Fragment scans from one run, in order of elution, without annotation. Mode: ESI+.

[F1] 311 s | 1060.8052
"m/z","Relative"
"120.081","12"
"187.143","12"
"197.130","8"
"201.125","8"
"211.145","9"
"226.119","18"
"296.198","12"
"300.192","42"
"323.170","19"
"340.163","21"
"395.229","11"
"410.204","11"
"428.216","10"
"430.230","20"
"453.245","10"
"527.282","100"
"528.286","30"
"638.350","11"
"674.349","10"
"714.882","21"
"715.384","13"
"1032.597","12"

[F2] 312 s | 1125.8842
"m/z","Relative"
"120.082","46"
"136.075","81"
"169.134","88"
"185.166","51"
"197.128","95"
"213.160","54"
"231.170","92"
"258.108","54"
"292.128","56"
"310.213","91"
"421.172","69"
"441.307","99"
"615.868","43"
"730.950","90"
"731.455","100"
"731.954","44"
"836.127","42"
"1013.540","43"
"1013.877","69"
"1014.209","62"
"1014.547","39"
"1094.669","57"

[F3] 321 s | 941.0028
"m/z","Relative"
"86.098","16"
"120.081","14"
"136.076","19"
"143.118","82"
"169.133","17"
"171.113","38"
"183.150","14"
"211.142","15"
"231.171","40"
"233.129","100"
"234.132","18"
"261.123","45"
"444.707","17"
"493.233","15"
"613.804","18"
"614.807","15"
"649.323","26"
"649.821","22"
"723.356","15"
"898.231","19"
"898.476","16"
"941.000","27"

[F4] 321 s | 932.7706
"m/z","Relative"
"86.098","40"
"136.076","48"
"143.118","83"
"169.134","40"
"171.113","41"
"197.129","33"
"231.171","100"
"233.128","59"
"261.124","43"
"292.129","34"
"441.308","39"
"613.803","47"
"649.322","92"
"649.824","65"
"722.856","50"
"723.357","46"
"734.373","39"
"779.397","50"
"779.899","50"
"835.940","40"
"836.441","39"
"921.509","34"

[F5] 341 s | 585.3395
"m/z","Relative"
"115.040","5"
"123.118","38"
"145.050","5"
"202.107","38"
"216.124","51"
"217.126","6"
"284.187","5"
"324.217","29"
"325.220","7"
"331.183","8"
"371.218","100"
"372.222","22"
"373.219","5"
"397.230","6"
"585.339","61"

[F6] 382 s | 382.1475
"m/z","Relative"
"81.071","5"
"121.066","7"
"123.118","15"
"213.038","100"
"214.039","8"
"335.145","19"

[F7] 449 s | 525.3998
"m/z","Relative"
"98.985","7"
"155.011","12"
"173.022","6"
"267.268","5"
"341.258","6"
"341.306","100"
"342.308","16"
"343.318","5"
"354.297","11"

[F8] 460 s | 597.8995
"m/z","Relative"
"89.061","69"
"102.069","30"
"117.089","12"
"124.077","15"
"133.087","100"
"134.089","16"
"144.078","27"
"146.093","26"
"177.113","58"
"188.103","11"
"221.140","16"
"279.041","26"
"289.162","20"
"321.046","12"
"331.170","11"
"333.186","23"
"365.103","36"
"377.218","22"
"595.322","11"
"595.385","98"
"596.393","27"

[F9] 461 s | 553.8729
"m/z","Relative"
"89.061","87"
"102.069","15"
"113.138","8"
"124.084","14"
"133.086","100"
"144.078","11"
"155.102","12"
"166.091","31"
"177.113","60"
"178.110","9"
"188.099","8"
"199.094","8"
"221.140","10"
"265.162","9"
"289.159","10"
"333.191","12"
"365.108","27"
"366.114","9"
"371.234","10"
"377.214","11"
"551.355","48"
"552.359","20"

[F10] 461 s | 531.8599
"m/z","Relative"
"80.058","10"
"85.103","12"
"87.043","7"
"89.061","64"
"102.069","11"
"124.082","10"
"131.068","8"
"133.086","100"
"144.080","21"
"146.096","9"
"166.090","12"
"177.112","32"
"221.140","15"
"239.146","7"
"289.163","9"
"333.189","13"
"362.105","7"
"365.112","14"
"377.218","23"

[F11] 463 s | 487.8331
"m/z","Relative"
"89.061","75"
"102.068","24"
"124.086","16"
"133.085","100"
"144.074","17"
"177.110","43"
"221.141","15"
"289.166","29"
"333.191","31"
"365.106","25"
"481.262","17"

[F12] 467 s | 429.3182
"m/z","Relative"
"165.090","23"
"205.126","2"
"279.037","2"
"307.263","2"
"429.320","100"

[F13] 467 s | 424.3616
"m/z","Relative"
"89.062","7"
"133.087","8"
"165.090","9"
"239.150","7"
"365.106","100"
"366.105","9"

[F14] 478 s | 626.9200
"m/z","Relative"
"89.051","4"
"102.070","5"
"133.087","9"
"177.109","5"
"309.282","7"
"365.105","9"
"540.010","4"
"541.010","5"
"542.020","6"
"623.033","23"
"624.034","100"
"625.035","16"

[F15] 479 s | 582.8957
"m/z","Relative"
"89.061","56"
"133.086","92"
"144.076","36"
"166.089","25"
"184.073","37"
"221.137","34"
"333.190","28"
"365.104","100"
"377.218","27"
"558.017","30"

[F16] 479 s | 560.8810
"m/z","Relative"
"80.055","16"
"89.061","54"
"124.080","21"
"133.086","100"
"144.078","48"
"177.114","23"
"333.197","16"
"365.108","56"
"377.217","36"

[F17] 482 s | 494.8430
"m/z","Relative"
"89.062","60"
"133.088","100"
"177.114","50"
"221.139","30"
"333.189","28"
"365.104","40"
"375.203","21"

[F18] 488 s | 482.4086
"m/z","Relative"
"89.062","29"
"133.087","100"
"134.091","5"
"177.113","35"
"195.124","5"
"239.153","9"
"283.176","63"
"284.180","10"
"365.109","41"

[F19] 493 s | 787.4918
"m/z","Relative"
"89.061","12"
"133.089","11"
"184.074","38"
"309.283","100"
"310.284","20"
"365.111","19"
"603.541","8"
"605.556","15"
"606.555","6"

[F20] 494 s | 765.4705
"m/z","Relative"
"133.089","4"
"184.075","7"
"309.283","52"
"310.284","7"
"365.109","100"
"366.112","14"
"423.068","23"
"424.075","6"
"425.063","6"
"765.469","55"

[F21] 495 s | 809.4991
"m/z","Relative"
"133.087","12"
"184.073","8"
"265.251","5"
"309.282","58"
"310.287","16"
"365.111","14"
"393.187","5"
"451.305","7"
"525.288","6"
"809.493","100"

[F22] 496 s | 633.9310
"m/z","Relative"
"89.063","61"
"102.069","26"
"133.088","100"
"144.078","77"
"166.096","34"
"177.113","37"
"184.074","38"
"188.109","24"
"289.161","24"
"309.284","51"
"310.282","23"
"333.198","25"
"365.111","32"
"377.223","42"

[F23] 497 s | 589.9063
"m/z","Relative"
"133.088","87"
"166.091","19"
"177.113","41"
"184.074","100"
"333.191","18"
"365.108","53"

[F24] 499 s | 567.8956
"m/z","Relative"
"89.063","96"
"133.089","90"
"144.079","51"
"177.115","100"
"289.160","26"
"318.992","27"
"365.111","45"

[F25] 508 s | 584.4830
"m/z","Relative"
"89.060","36"
"133.088","100"
"134.091","8"
"177.117","30"
"178.111","9"
"221.141","10"
"239.150","6"
"283.177","9"
"327.210","17"
"365.114","17"
"371.234","90"
"372.234","22"
"558.027","8"
"584.476","10"

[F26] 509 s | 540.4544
"m/z","Relative"
"89.062","48"
"133.088","100"
"177.114","43"
"195.091","25"
"195.126","8"
"239.153","18"
"283.177","20"
"327.206","64"
"328.200","11"
"365.112","52"

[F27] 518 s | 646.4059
"m/z","Relative"
"89.059","3"
"95.087","3"
"133.085","3"
"184.074","5"
"309.286","54"
"310.290","10"
"311.295","4"
"365.111","9"
"435.227","3"
"643.892","3"
"646.402","100"

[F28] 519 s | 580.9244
"m/z","Relative"
"157.123","22"
"309.282","100"
"313.209","33"
"365.110","55"
"389.255","46"
"447.300","31"
"577.382","57"
"577.886","84"

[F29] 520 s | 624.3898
"m/z","Relative"
"540.017","11"
"558.028","4"
"622.041","100"
"624.390","4"

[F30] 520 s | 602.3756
"m/z","Relative"
"135.116","2"
"175.155","2"
"309.283","43"
"310.288","12"
"349.193","2"
"365.113","13"
"479.250","2"
"602.376","100"

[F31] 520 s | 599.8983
"m/z","Relative"
"89.062","5"
"265.257","4"
"309.284","100"
"310.289","23"
"349.189","4"
"365.113","16"

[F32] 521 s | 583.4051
"m/z","Relative"
"309.285","20"
"310.288","10"
"365.113","4"
"580.361","100"
"580.863","82"
"581.366","35"
"581.865","11"
"583.403","20"

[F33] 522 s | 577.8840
"m/z","Relative"
"133.089","9"
"309.285","100"
"310.290","20"

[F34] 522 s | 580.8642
"m/z","Relative"
"133.092","4"
"305.163","4"
"309.286","69"
"310.287","14"
"365.114","7"
"393.223","5"
"580.862","100"

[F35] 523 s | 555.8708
"m/z","Relative"
"89.062","6"
"133.088","5"
"247.245","5"
"309.285","100"
"310.287","21"
"365.109","6"

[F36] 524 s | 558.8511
"m/z","Relative"
"99.047","3"
"133.091","7"
"309.286","57"
"310.287","11"
"365.110","8"
"558.851","100"

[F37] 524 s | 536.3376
"m/z","Relative"
"99.044","2"
"133.092","3"
"135.117","4"
"195.091","10"
"216.094","2"
"309.285","45"
"310.294","8"
"365.111","9"
"395.204","2"
"536.334","100"

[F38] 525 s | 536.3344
"m/z","Relative"
"89.064","3"
"121.100","5"
"195.091","18"
"309.286","48"
"310.291","14"
"365.114","16"
"536.335","100"

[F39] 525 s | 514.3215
"m/z","Relative"
"89.063","4"
"165.093","10"
"247.244","4"
"309.285","54"
"310.289","15"
"511.344","4"
"514.321","100"

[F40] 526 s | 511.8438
"m/z","Relative"
"89.065","9"
"165.097","17"
"279.043","25"
"305.163","9"
"309.284","100"
"310.289","16"

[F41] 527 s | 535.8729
"m/z","Relative"
"89.062","6"
"133.089","6"
"144.083","6"
"195.091","16"
"309.223","7"
"309.286","100"
"310.288","30"
"365.111","28"

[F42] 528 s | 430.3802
"m/z","Relative"
"136.080","33"
"137.099","7"
"163.075","5"
"164.075","87"
"165.093","100"
"166.095","11"
"205.128","7"
"365.115","5"
"430.386","13"

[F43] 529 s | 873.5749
"m/z","Relative"
"165.095","2"
"177.111","1"
"184.076","2"
"307.265","4"
"308.273","1"
"309.285","7"
"310.285","7"
"365.113","4"
"366.117","1"
"577.528","5"
"603.537","2"
"689.652","2"
"873.572","100"

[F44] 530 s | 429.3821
"m/z","Relative"
"136.080","28"
"137.100","5"
"149.093","4"
"163.114","4"
"164.074","100"
"165.094","87"
"166.097","11"
"429.382","6"

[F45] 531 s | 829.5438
"m/z","Relative"
"184.077","71"
"307.274","5"
"309.287","6"
"310.289","4"
"365.109","12"
"366.115","3"
"829.543","100"

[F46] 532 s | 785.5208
"m/z","Relative"
"111.121","5"
"133.090","6"
"137.139","6"
"184.076","100"
"185.073","6"
"307.266","11"
"309.285","17"
"365.111","31"
"366.124","6"
"603.547","14"
"604.551","7"
"605.560","24"
"785.517","88"

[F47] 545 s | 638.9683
"m/z","Relative"
"117.089","29"
"175.136","54"
"184.078","31"
"365.112","100"
"389.259","95"
"447.290","58"
"505.338","44"
"563.384","43"

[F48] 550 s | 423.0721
"m/z","Relative"
"149.023","5"
"365.111","100"
"366.113","12"

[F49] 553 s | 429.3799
"m/z","Relative"
"137.096","5"
"149.099","8"
"163.114","9"
"164.081","10"
"165.094","100"
"166.096","6"
"177.094","9"
"205.125","12"
"219.140","4"
"429.382","6"

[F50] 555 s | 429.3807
"m/z","Relative"
"137.100","8"
"163.115","7"
"164.081","8"
"165.094","100"
"166.098","8"
"177.095","10"
"191.110","9"
"205.124","14"
"219.141","4"
"429.380","9"

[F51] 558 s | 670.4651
"m/z","Relative"
"165.093","16"
"184.079","13"
"307.274","5"
"365.114","18"
"389.251","6"
"447.301","7"
"505.345","7"
"622.037","16"
"670.467","100"

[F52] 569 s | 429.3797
"m/z","Relative"
"137.098","5"
"149.100","10"
"163.113","7"
"164.084","16"
"165.094","100"
"166.097","13"
"167.075","5"
"177.095","9"
"177.129","4"
"191.109","11"
"205.126","13"
"219.141","6"
"429.379","11"

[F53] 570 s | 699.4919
"m/z","Relative"
"163.062","10"
"165.091","29"
"184.077","14"
"264.247","6"
"307.267","5"
"365.109","16"
"447.305","9"
"505.342","9"
"699.488","100"

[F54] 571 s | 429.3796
"m/z","Relative"
"137.099","5"
"149.098","7"
"163.115","9"
"164.085","12"
"165.093","100"
"166.097","13"
"175.119","4"
"177.093","11"
"191.110","10"
"205.127","11"
"219.141","5"
"233.156","4"
"429.378","14"

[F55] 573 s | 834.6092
"m/z","Relative"
"89.062","7"
"133.089","6"
"165.092","9"
"184.077","75"
"185.078","12"
"236.242","100"
"237.245","25"
"245.229","7"
"254.253","16"
"264.272","27"
"265.279","8"
"307.268","51"
"365.109","12"
"462.471","6"
"474.470","8"
"476.496","7"
"492.486","76"
"493.489","28"
"577.529","6"
"816.594","13"
"817.596","6"
"832.694","8"

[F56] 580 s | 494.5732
"m/z","Relative"
"187.039","10"
"365.101","4"
"494.573","100"

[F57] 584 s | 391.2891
"m/z","Relative"
"109.104","8"
"149.026","100"
"150.029","10"

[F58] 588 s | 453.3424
"m/z","Relative"
"187.040","100"
"188.047","14"
"189.094","9"
"205.053","11"
"270.323","6"
"451.397","5"
"453.342","37"

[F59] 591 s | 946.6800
"m/z","Relative"
"133.088","6"
"165.093","53"
"166.096","6"
"177.115","4"
"263.241","7"
"307.268","41"
"308.271","10"
"515.440","5"
"516.448","100"
"517.452","36"
"518.458","6"
"944.820","20"
"946.670","12"

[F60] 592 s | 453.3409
"m/z","Relative"
"187.039","100"
"188.043","14"
"189.093","5"
"205.052","8"
"453.337","33"

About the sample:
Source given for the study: food metagenome
MS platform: maXis
Method: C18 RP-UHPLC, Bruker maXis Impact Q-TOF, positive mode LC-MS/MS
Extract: ethanol
Material: food and beverage
Title: Global Foodomics dataset 3500
